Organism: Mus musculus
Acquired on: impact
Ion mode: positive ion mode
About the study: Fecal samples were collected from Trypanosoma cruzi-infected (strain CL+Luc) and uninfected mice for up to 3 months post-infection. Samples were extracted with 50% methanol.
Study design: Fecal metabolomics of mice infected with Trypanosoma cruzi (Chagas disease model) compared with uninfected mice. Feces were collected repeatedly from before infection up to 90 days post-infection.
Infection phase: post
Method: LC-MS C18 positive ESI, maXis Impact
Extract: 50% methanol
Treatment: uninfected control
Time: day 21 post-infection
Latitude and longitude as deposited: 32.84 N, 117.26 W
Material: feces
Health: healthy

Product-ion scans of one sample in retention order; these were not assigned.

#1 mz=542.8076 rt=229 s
{"peaks": [[171.155,999],[120.086,928],[239.179,673],[199.150,520],[72.087,374],[86.103,307],[136.081,302],[290.118,260],[159.118,241],[147.117,231],[343.166,228],[263.142,206],[207.117,203],[235.113,194],[267.172,192],[215.144,189],[233.167,187],[206.121,185]]}

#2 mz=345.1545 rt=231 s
{"peaks": [[345.155,999],[273.134,975],[287.151,111],[274.139,108],[110.078,65],[86.102,50],[107.091,44],[309.094,42],[159.122,41],[145.107,38],[147.119,38],[173.138,37],[215.131,36],[121.107,36],[130.073,35],[165.059,34],[272.219,34],[116.074,34]]}

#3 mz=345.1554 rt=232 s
{"peaks": [[273.135,999],[345.156,942],[287.151,118],[281.096,82],[299.106,80],[309.093,72],[120.085,62],[133.106,57],[95.091,54],[274.142,54],[86.102,53],[327.099,52],[131.091,50],[119.091,45],[110.076,44],[135.122,44],[159.121,44],[146.069,42]]}

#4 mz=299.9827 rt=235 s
{"peaks": [[235.004,999],[244.000,721],[225.989,703],[177.017,474],[207.979,472],[193.977,368],[189.968,299],[281.009,280],[236.007,150],[237.001,70],[245.000,70],[226.992,60],[203.032,57],[208.980,50],[283.978,49],[292.978,45],[194.981,42],[245.997,39]]}

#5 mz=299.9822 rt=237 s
{"peaks": [[235.003,999],[225.989,742],[243.999,689],[207.978,459],[177.016,392],[193.977,313],[281.008,303],[189.968,240],[236.007,163],[196.011,87],[245.003,80],[236.999,75],[226.989,68],[178.019,54],[227.986,41],[283.976,39],[208.982,37],[265.964,35]]}

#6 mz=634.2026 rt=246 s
{"peaks": [[536.237,999],[537.241,306],[534.221,249],[538.238,84],[554.247,74],[535.226,61],[552.231,37],[518.227,33],[522.248,28],[555.251,23]]}

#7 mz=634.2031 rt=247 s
{"peaks": [[536.237,999],[537.239,345],[534.220,170],[538.237,86],[554.247,70],[535.223,45],[518.228,39],[522.248,23],[552.228,22],[539.236,21],[555.253,20]]}

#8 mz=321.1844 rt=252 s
{"peaks": [[148.081,999],[136.081,810],[194.085,708],[166.092,688],[150.096,628],[108.087,592],[168.106,536],[134.065,354],[178.091,324],[126.097,270],[196.103,208],[151.081,198],[176.074,191],[181.985,188],[164.076,170],[124.081,149],[134.104,140],[149.086,137]]}

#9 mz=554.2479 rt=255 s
{"peaks": [[554.248,999],[551.305,407],[536.240,286],[479.285,218],[552.310,145],[537.240,79],[552.232,59],[480.294,57],[518.223,55],[500.216,36],[120.086,32],[156.081,31],[519.237,25],[211.147,22],[539.244,20],[501.221,19],[516.188,19],[229.160,18]]}

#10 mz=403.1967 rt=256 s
{"peaks": [[331.177,999],[403.196,860],[332.178,170],[273.171,135],[345.193,89],[333.180,24],[121.107,23],[346.195,22]]}

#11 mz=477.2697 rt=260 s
{"peaks": [[477.270,999],[405.249,757],[406.253,175],[351.188,90],[369.199,74],[247.090,33],[126.027,32],[407.254,32],[451.172,31],[370.203,26],[352.189,23],[433.160,22],[229.082,22],[319.246,21],[333.177,21],[337.258,21],[271.129,21],[120.086,20]]}

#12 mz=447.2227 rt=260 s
{"peaks": [[375.203,999],[447.223,939],[376.207,236],[387.078,162],[369.068,124],[250.150,110],[317.197,82],[137.066,75],[267.174,71],[389.213,68],[445.257,65],[156.081,54],[159.124,54],[110.076,50],[171.120,46],[120.085,42],[135.123,39],[253.198,38]]}

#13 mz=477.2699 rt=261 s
{"peaks": [[477.270,999],[405.249,820],[406.253,168],[351.190,58],[85.035,43],[370.202,26],[369.199,24],[407.258,22],[109.106,20],[279.238,20],[419.263,20],[126.027,19],[247.091,19],[337.259,18],[123.122,17],[347.207,17],[451.170,17]]}

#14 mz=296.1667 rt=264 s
{"peaks": [[124.081,999],[285.164,737],[211.128,592],[125.089,571],[110.067,342],[164.074,305],[136.080,294],[225.145,288],[180.107,175],[147.123,168],[107.091,166],[283.146,166],[126.094,160],[269.128,156],[166.094,152],[210.132,149],[270.140,140],[96.085,134]]}

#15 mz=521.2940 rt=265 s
{"peaks": [[521.294,999],[449.274,497],[450.278,124],[519.285,33],[343.166,27],[136.082,26],[396.273,24],[120.086,24],[378.156,22],[451.282,20],[126.030,19],[233.169,16],[391.231,15],[519.236,15],[148.008,14],[217.165,14],[500.217,14],[125.102,13]]}

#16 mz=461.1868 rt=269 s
{"peaks": [[461.186,999],[372.653,322],[459.285,200],[137.065,164],[373.150,156],[304.195,122],[364.141,106],[393.159,105],[307.103,75],[384.150,75],[314.109,71],[372.155,69],[337.114,66],[324.122,64],[459.248,58],[336.114,56],[152.062,53],[438.677,53]]}

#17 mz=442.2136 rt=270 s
{"peaks": [[137.064,999],[177.060,730],[323.095,687],[250.147,532],[375.237,288],[145.035,234],[201.059,226],[267.175,209],[422.164,177],[439.184,148],[138.069,124],[324.099,117],[440.184,110],[178.064,101],[256.063,97],[353.243,95],[149.067,94],[131.076,87]]}

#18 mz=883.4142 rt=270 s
{"peaks": [[617.251,999],[323.095,655],[439.189,536],[618.255,380],[589.258,165],[422.163,151],[315.138,136],[440.193,124],[324.097,119],[493.199,97],[883.413,79],[250.148,79],[267.175,74],[619.258,72],[615.235,67],[590.260,66],[437.174,54],[137.065,53]]}

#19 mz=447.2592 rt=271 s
{"peaks": [[375.239,999],[447.259,874],[376.243,164],[110.076,55],[445.262,54],[137.065,46],[351.188,38],[134.032,33],[124.081,26],[253.197,25],[147.120,25],[377.241,24],[156.081,23],[395.296,23],[369.196,22],[159.121,21],[140.112,21],[404.290,20]]}

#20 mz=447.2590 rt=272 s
{"peaks": [[375.238,999],[447.260,882],[376.242,194],[445.259,35],[140.112,29],[110.077,25],[124.081,24],[351.187,23],[377.243,22],[369.199,20],[253.200,20]]}

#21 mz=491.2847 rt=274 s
{"peaks": [[491.285,999],[419.264,710],[420.267,179],[369.197,135],[351.188,125],[489.321,95],[209.137,50],[126.027,49],[387.207,49],[120.086,44],[421.271,43],[233.168,41],[333.178,37],[159.119,36],[86.102,35],[367.184,35],[333.227,34],[133.106,28]]}

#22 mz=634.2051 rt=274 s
{"peaks": [[536.236,999],[537.239,343],[554.249,102],[538.239,97],[534.219,59],[535.228,37],[211.148,36],[518.222,35],[555.250,33],[631.332,25],[345.148,25],[468.212,23],[500.220,23],[539.236,22],[522.243,22],[520.235,21],[587.264,21]]}

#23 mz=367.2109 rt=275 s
{"peaks": [[367.212,999],[365.191,132],[107.090,65],[263.083,59],[365.232,50],[109.108,48],[145.103,48],[95.092,47],[126.025,46],[137.064,45],[351.228,45],[261.187,44],[337.118,43],[159.122,41],[264.086,40],[347.127,40],[351.178,40],[189.094,40]]}

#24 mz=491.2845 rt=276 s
{"peaks": [[491.285,999],[419.265,795],[420.268,210],[369.199,58],[351.188,47],[489.320,39],[421.272,32],[233.169,26],[149.102,22],[333.178,21],[209.136,19]]}

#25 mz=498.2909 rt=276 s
{"peaks": [[462.270,999],[245.168,906],[337.257,774],[126.027,711],[208.069,457],[184.077,337],[217.173,328],[319.247,297],[463.274,280],[273.164,279],[464.284,274],[338.260,271],[199.153,255],[161.137,233],[209.136,229],[185.137,227],[229.162,209],[227.148,206]]}

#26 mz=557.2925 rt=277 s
{"peaks": [[557.289,999],[554.247,864],[148.009,782],[555.251,352],[498.216,284],[373.203,269],[396.185,152],[432.278,143],[288.198,127],[536.235,126],[428.210,109],[192.106,108],[144.108,99],[499.217,80],[126.027,76],[374.204,64],[137.066,63],[433.281,61]]}

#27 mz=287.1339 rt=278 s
{"peaks": [[199.995,999],[181.984,701],[162.117,590],[163.973,389],[85.034,340],[144.108,205],[218.004,182],[103.046,96],[105.075,80],[162.095,78],[133.106,76],[253.115,69],[147.120,65],[135.124,64],[81.077,63],[278.044,54],[171.121,54],[225.085,54]]}

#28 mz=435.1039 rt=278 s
{"peaks": [[229.059,999],[228.051,865],[230.065,264],[369.197,230],[351.187,139],[216.112,129],[435.105,123],[109.107,111],[147.121,110],[433.247,107],[133.105,100],[361.218,89],[414.227,84],[161.137,81],[300.130,78],[242.125,76],[139.115,70],[145.106,70]]}

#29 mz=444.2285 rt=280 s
{"peaks": [[137.065,999],[375.238,245],[250.149,223],[267.174,173],[138.068,138],[243.216,130],[426.197,87],[177.057,77],[415.226,72],[285.115,71],[351.090,65],[398.200,65],[72.087,62],[327.124,57],[371.260,50],[147.122,49],[251.150,49],[119.090,48]]}

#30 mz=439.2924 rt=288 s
{"peaks": [[123.049,999],[131.075,909],[277.183,826],[85.035,524],[439.293,355],[249.190,290],[103.081,163],[137.065,162],[163.079,155],[379.215,151],[278.186,137],[144.106,129],[382.321,83],[437.250,81],[124.052,74],[132.081,62],[145.106,54],[133.105,51]]}

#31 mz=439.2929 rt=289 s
{"peaks": [[131.076,999],[123.049,445],[137.065,421],[277.182,373],[85.034,344],[103.082,180],[308.072,103],[278.188,99],[439.290,93],[249.190,86],[163.079,79],[351.092,79],[132.078,62],[437.232,60],[163.045,54],[177.060,51],[59.058,51],[203.117,50]]}

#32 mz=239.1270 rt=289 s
{"peaks": [[154.080,999],[174.096,898],[191.065,435],[203.116,361],[134.065,360],[133.022,345],[151.033,218],[209.071,205],[131.008,195],[115.012,184],[125.059,173],[145.074,163],[114.050,154],[105.046,147],[112.997,110],[149.018,103],[153.070,96],[173.053,88]]}

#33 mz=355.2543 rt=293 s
{"peaks": [[355.250,999],[353.232,720],[159.122,393],[145.106,290],[133.107,289],[157.106,257],[95.091,251],[147.123,247],[213.167,237],[121.107,214],[185.138,175],[107.092,174],[119.091,173],[173.137,171],[105.076,169],[131.088,162],[171.123,146],[161.139,135]]}

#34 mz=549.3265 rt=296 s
{"peaks": [[549.326,999],[477.305,347],[547.361,119],[478.309,86],[455.313,30],[546.321,22],[381.317,17],[479.308,16],[430.303,16],[491.320,14],[399.329,13],[529.347,12],[463.196,10],[413.307,9],[473.325,9],[159.122,8],[456.316,8],[355.268,8]]}

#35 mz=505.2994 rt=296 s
{"peaks": [[505.300,999],[433.279,292],[447.295,94],[434.284,73],[503.303,43],[355.264,33],[448.296,25],[149.102,20],[145.107,17],[180.104,17],[435.286,17],[427.194,17],[447.231,15],[373.278,14],[275.203,13],[143.089,13],[131.090,13],[502.244,12]]}

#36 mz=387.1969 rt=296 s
{"peaks": [[208.174,999],[147.121,530],[159.123,471],[355.267,463],[133.105,429],[294.156,419],[353.250,330],[121.107,329],[119.090,328],[145.105,313],[266.161,311],[95.092,303],[135.122,279],[350.315,279],[161.138,267],[173.138,233],[211.149,218],[248.167,215]]}

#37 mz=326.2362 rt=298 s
{"peaks": [[324.236,999],[86.102,294],[133.107,202],[159.123,166],[132.107,164],[135.122,156],[107.092,138],[149.137,125],[93.076,111],[131.091,101],[105.074,99],[117.076,79],[225.135,75],[121.105,75],[177.131,75],[135.084,57],[151.116,53],[252.142,48]]}

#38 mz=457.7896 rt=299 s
{"peaks": [[389.255,999],[149.102,151],[355.264,107],[431.269,90],[387.237,85],[390.260,78],[447.243,60],[85.035,58],[147.121,58],[159.123,53],[429.230,48],[427.197,46],[95.092,41],[356.271,38],[131.074,38],[107.090,38],[161.138,35],[105.076,33]]}

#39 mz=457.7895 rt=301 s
{"peaks": [[389.253,999],[149.101,205],[447.247,115],[431.270,105],[355.262,104],[390.260,100],[159.122,72],[189.131,66],[133.106,62],[161.138,61],[356.272,57],[429.232,53],[147.122,52],[85.035,49],[387.239,49],[145.105,48],[445.208,47],[121.107,45]]}

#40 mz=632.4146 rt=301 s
{"peaks": [[355.266,999],[465.253,650],[632.415,474],[447.245,463],[373.277,316],[356.269,315],[466.259,174],[159.121,156],[429.232,154],[374.281,125],[448.248,114],[337.254,110],[161.139,102],[299.143,78],[565.356,77],[411.221,77],[445.228,75],[131.076,73]]}

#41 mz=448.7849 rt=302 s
{"peaks": [[447.244,999],[355.266,598],[429.234,554],[445.229,338],[159.122,240],[411.223,226],[430.236,142],[356.268,131],[427.215,130],[161.137,112],[446.236,108],[147.122,105],[195.141,98],[337.255,97],[135.122,94],[121.106,87],[446.401,87],[353.251,82]]}

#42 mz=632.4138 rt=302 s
{"peaks": [[355.266,999],[465.255,432],[373.275,303],[481.251,299],[445.228,247],[447.244,237],[356.269,235],[463.238,188],[632.416,177],[353.251,145],[159.122,129],[429.232,122],[337.254,119],[374.280,117],[466.257,100],[161.137,82],[448.250,75],[483.265,73]]}

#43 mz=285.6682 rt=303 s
{"peaks": [[224.129,999],[215.124,735],[206.118,404],[233.134,278],[187.110,171],[159.121,151],[200.118,145],[197.113,135],[161.137,115],[196.113,110],[145.106,104],[271.125,95],[95.091,95],[178.104,93],[269.109,92],[191.112,91],[105.076,90],[147.123,89]]}

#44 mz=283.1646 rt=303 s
{"peaks": [[224.129,999],[215.123,732],[206.118,448],[233.134,252],[159.122,199],[105.075,147],[187.109,144],[200.118,140],[95.091,139],[269.110,128],[191.109,124],[197.111,122],[81.075,112],[178.104,111],[145.106,108],[133.105,106],[121.106,106],[93.076,104]]}

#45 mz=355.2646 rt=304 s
{"peaks": [[145.106,999],[355.261,799],[143.091,700],[157.107,647],[235.152,567],[185.137,553],[209.137,537],[159.122,504],[225.168,498],[245.158,481],[253.164,423],[169.107,408],[199.153,406],[297.190,389],[183.121,376],[353.246,363],[271.173,358],[119.090,353]]}

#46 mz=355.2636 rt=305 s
{"peaks": [[143.092,999],[145.106,914],[157.106,783],[159.122,762],[245.157,639],[183.122,612],[225.169,606],[185.136,590],[235.151,590],[227.147,554],[324.294,545],[209.137,529],[271.173,524],[297.189,485],[161.137,473],[105.076,439],[199.150,428],[353.248,413]]}

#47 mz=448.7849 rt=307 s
{"peaks": [[447.244,999],[355.266,323],[429.234,298],[445.227,190],[159.122,118],[430.236,89],[356.269,83],[411.223,82],[161.138,76],[145.105,74],[147.122,70],[337.257,69],[446.281,63],[133.105,63],[427.217,60],[353.249,59],[373.275,58],[135.121,57]]}

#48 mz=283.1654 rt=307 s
{"peaks": [[224.129,999],[215.124,945],[206.119,460],[233.135,281],[196.098,200],[95.091,194],[159.122,185],[200.118,182],[197.113,163],[105.075,156],[203.106,150],[214.115,139],[147.121,135],[205.109,122],[251.099,122],[223.121,122],[145.105,120],[133.106,119]]}

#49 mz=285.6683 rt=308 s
{"peaks": [[224.129,999],[215.124,823],[206.119,333],[233.134,263],[197.113,149],[159.122,149],[200.118,145],[196.099,141],[95.091,114],[133.106,104],[161.138,100],[105.076,94],[187.110,92],[203.107,88],[107.091,86],[271.124,85],[205.108,84],[145.106,80]]}

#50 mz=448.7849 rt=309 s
{"peaks": [[447.245,999],[429.234,374],[355.266,323],[159.122,135],[430.236,89],[356.270,85],[445.227,81],[446.279,78],[411.225,74],[337.257,62],[135.122,58],[161.137,58],[147.122,55],[373.280,54],[437.278,54],[145.106,52],[133.106,52],[195.142,51]]}

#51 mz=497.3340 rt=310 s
{"peaks": [[131.075,999],[149.101,284],[103.081,262],[465.257,153],[447.243,141],[355.267,124],[448.245,112],[132.080,106],[466.259,104],[159.124,102],[430.234,100],[337.257,98],[189.133,90],[339.276,86],[464.282,81],[145.107,73],[397.192,71],[201.168,67]]}

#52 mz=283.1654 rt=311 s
{"peaks": [[224.129,999],[215.124,678],[206.119,412],[233.134,298],[159.122,199],[197.112,154],[196.099,137],[145.106,135],[200.118,134],[187.110,132],[133.106,129],[105.075,118],[95.091,115],[269.108,107],[107.092,107],[119.091,107],[161.137,106],[147.122,96]]}

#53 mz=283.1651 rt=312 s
{"peaks": [[224.129,999],[215.123,725],[206.119,354],[233.134,210],[159.121,190],[95.092,168],[196.098,156],[197.113,144],[105.075,134],[187.111,128],[133.107,127],[181.094,118],[119.090,116],[145.107,112],[161.136,111],[93.076,108],[203.107,97],[200.118,97]]}

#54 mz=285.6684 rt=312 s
{"peaks": [[224.129,999],[215.124,753],[206.119,433],[233.134,313],[159.121,164],[200.119,144],[197.113,141],[196.100,140],[105.076,116],[95.091,113],[187.109,109],[119.090,102],[203.107,101],[107.090,100],[145.106,100],[161.135,99],[133.106,97],[190.099,92]]}

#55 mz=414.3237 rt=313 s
{"peaks": [[414.326,999],[85.035,602],[144.107,148],[121.107,104],[109.107,87],[145.106,81],[147.123,76],[133.104,74],[83.092,65],[159.122,60],[221.159,59],[95.092,58],[119.089,57],[175.153,54],[93.074,53],[173.138,52],[253.196,51],[146.104,50]]}

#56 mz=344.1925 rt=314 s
{"peaks": [[239.151,999],[222.190,345],[155.148,130],[187.040,130],[240.201,124],[139.027,109],[298.185,103],[81.076,97],[223.174,90],[109.106,88],[240.149,86],[280.176,75],[344.191,72],[188.042,69],[223.195,68],[95.092,67],[93.075,61],[107.091,58]]}

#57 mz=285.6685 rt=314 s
{"peaks": [[224.129,999],[215.123,839],[206.119,395],[233.134,313],[196.099,154],[159.122,150],[200.118,131],[145.106,130],[197.113,128],[203.105,118],[187.111,112],[269.111,108],[161.137,108],[133.106,105],[105.075,97],[187.094,95],[242.141,90],[271.124,89]]}

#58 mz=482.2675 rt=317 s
{"peaks": [[335.193,999],[353.204,657],[176.112,372],[317.183,305],[289.195,293],[336.196,172],[188.148,142],[158.102,129],[354.207,103],[169.137,81],[245.171,77],[290.197,61],[86.103,58],[160.081,54],[279.173,54],[177.115,52],[318.187,50],[335.242,47]]}

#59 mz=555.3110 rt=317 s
{"peaks": [[555.313,999],[130.055,225],[333.210,144],[189.169,114],[85.035,103],[144.107,100],[553.299,83],[119.091,72],[122.033,63],[133.107,62],[164.042,50],[183.070,45],[334.213,45],[91.060,44],[147.122,39],[277.095,39],[105.078,37],[513.361,37]]}

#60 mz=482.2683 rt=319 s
{"peaks": [[335.193,999],[353.203,647],[317.182,262],[336.198,171],[176.111,154],[289.195,128],[354.207,112],[188.147,89],[241.158,85],[158.102,59],[318.187,57],[290.197,49],[161.137,47],[245.165,46],[177.114,44],[463.236,41],[86.103,41],[169.136,40]]}

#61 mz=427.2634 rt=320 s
{"peaks": [[355.266,999],[373.278,260],[356.269,244],[411.224,194],[85.034,147],[161.137,137],[147.122,124],[247.174,120],[159.122,116],[213.168,97],[245.157,82],[145.107,80],[374.281,80],[133.106,75],[353.249,69],[261.188,69],[287.226,68],[337.256,66]]}

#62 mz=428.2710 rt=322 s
{"peaks": [[355.266,999],[356.270,250],[411.223,173],[373.277,144],[85.034,110],[213.168,87],[159.122,81],[147.122,76],[287.225,70],[247.173,66],[145.106,64],[245.158,63],[161.137,62],[337.255,57],[412.228,54],[393.213,52],[199.153,48],[261.189,47]]}

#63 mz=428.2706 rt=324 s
{"peaks": [[355.266,999],[356.269,290],[411.222,177],[85.035,113],[373.276,98],[159.122,86],[245.158,80],[213.167,78],[147.122,72],[393.214,63],[145.106,59],[247.174,59],[161.137,58],[287.224,57],[199.153,54],[412.227,53],[227.183,51],[337.255,51]]}

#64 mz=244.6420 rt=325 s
{"peaks": [[224.129,999],[170.083,540],[206.120,455],[105.076,440],[107.091,369],[97.973,336],[215.125,308],[131.091,286],[183.090,284],[145.105,257],[169.074,257],[233.134,252],[93.076,230],[196.097,227],[203.064,223],[119.091,217],[91.060,204],[203.105,202]]}

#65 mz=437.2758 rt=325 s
{"peaks": [[335.193,999],[353.206,515],[355.267,310],[267.209,240],[204.179,222],[149.103,163],[317.182,158],[339.234,156],[427.195,152],[409.180,147],[201.165,145],[159.120,142],[276.201,138],[434.293,126],[147.122,118],[435.185,112],[429.239,111],[161.137,107]]}

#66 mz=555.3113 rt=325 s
{"peaks": [[555.311,999],[333.210,235],[85.035,194],[131.076,188],[130.091,117],[455.314,110],[144.107,91],[274.113,63],[133.105,61],[164.043,60],[355.265,54],[183.069,52],[122.032,46],[334.212,46],[119.091,44],[394.295,42],[454.309,42],[189.169,42]]}

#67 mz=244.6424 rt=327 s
{"peaks": [[224.128,999],[170.082,596],[105.075,457],[107.091,419],[215.124,368],[206.118,367],[159.121,348],[97.974,324],[81.076,310],[145.106,286],[183.090,275],[193.044,266],[157.106,251],[197.108,235],[203.063,233],[190.098,227],[119.090,224],[91.059,213]]}

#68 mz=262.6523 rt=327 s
{"peaks": [[224.129,999],[206.118,309],[215.123,277],[133.105,235],[97.974,217],[105.076,190],[170.081,189],[145.105,183],[157.105,179],[196.096,176],[131.092,170],[159.122,163],[233.133,163],[119.091,160],[169.074,159],[203.105,157],[107.092,149],[147.123,146]]}

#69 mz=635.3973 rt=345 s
{"peaks": [[635.397,999],[563.376,195],[564.380,59],[536.237,11],[565.384,11]]}

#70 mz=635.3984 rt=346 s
{"peaks": [[635.399,999],[563.378,217],[564.381,71],[565.382,14],[536.236,8]]}

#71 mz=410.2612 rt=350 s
{"peaks": [[309.262,999],[355.267,726],[145.106,418],[147.121,317],[337.255,276],[119.090,251],[149.139,248],[159.121,233],[392.248,229],[401.256,228],[199.155,219],[215.182,211],[373.276,209],[121.107,204],[105.075,190],[201.164,183],[213.169,181],[252.191,174]]}

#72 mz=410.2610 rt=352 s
{"peaks": [[355.270,999],[309.263,780],[133.107,442],[147.123,436],[145.106,418],[161.138,415],[252.191,405],[378.343,398],[159.121,384],[213.170,376],[109.107,355],[149.139,350],[215.183,338],[107.093,325],[163.154,318],[337.255,318],[121.105,294],[310.264,293]]}

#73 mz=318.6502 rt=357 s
{"peaks": [[282.033,999],[222.011,629],[264.022,494],[204.001,308],[238.043,287],[210.049,263],[246.014,233],[256.052,220],[220.034,215],[202.021,206],[133.108,191],[161.137,175],[107.092,170],[300.043,168],[254.036,161],[240.023,130],[119.092,130],[95.092,128]]}

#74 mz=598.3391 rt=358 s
{"peaks": [[162.060,999],[355.267,877],[208.065,853],[190.055,670],[146.065,590],[356.271,242],[337.255,165],[462.270,142],[209.069,133],[163.063,127],[311.144,87],[191.057,65],[147.068,55],[227.184,55],[338.258,55],[159.121,50],[213.169,48],[245.158,48]]}
